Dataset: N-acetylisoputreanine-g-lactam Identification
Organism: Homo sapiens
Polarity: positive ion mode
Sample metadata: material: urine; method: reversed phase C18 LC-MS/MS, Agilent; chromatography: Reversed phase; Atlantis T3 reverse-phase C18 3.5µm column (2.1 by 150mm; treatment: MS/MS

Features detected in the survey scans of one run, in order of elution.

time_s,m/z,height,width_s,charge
1610,330.448,1.9e4,11,-
1610,395.166,1.3e4,9,-
1611,245.423,2.7e4,9,-
1612,267.080,4.5e4,11,1
1612,115.057,3.8e4,10,-
1612,170.299,1.4e4,8,1
1612,372.126,9.8e3,7,-
1612,511.167,3.3e4,9,1
1612,142.067,3.1e4,10,-
1612,344.203,1.3e4,9,-
1612,246.280,1.1e4,6,-
1613,257.154,5.7e4,21,1
1613,129.070,1.4e4,10,-
1614,422.206,1.3e4,7,-
1616,282.183,9.7e3,7,-
1618,237.119,3.6e4,8,-
1619,354.220,1.1e4,7,-
1620,400.274,7.4e4,10,1
1620,435.255,1.4e4,9,-
1620,209.122,1.2e4,9,1
1622,449.235,2.4e4,11,1
1623,378.235,1.2e4,5,-
1624,422.214,1.4e4,29,-
1624,197.124,1.0e4,9,-
1624,638.039,1.7e4,16,3
1625,315.058,2.5e4,9,1
1625,322.157,1.7e4,10,-
1625,956.551,1.5e4,17,1
1626,317.118,7.3e4,9,-
1626,253.137,1.8e4,4,1
1626,134.099,9.6e3,12,-
1626,393.151,1.8e4,9,-
1626,289.171,1.6e4,3,-
1626,318.126,1.4e4,9,-
1626,638.706,1.1e4,15,-
1627,957.053,1.5e4,19,2
1627,199.132,1.3e4,8,1
1627,181.120,1.0e4,8,-
1627,243.132,9.7e3,10,-
1628,271.169,4.8e4,13,-
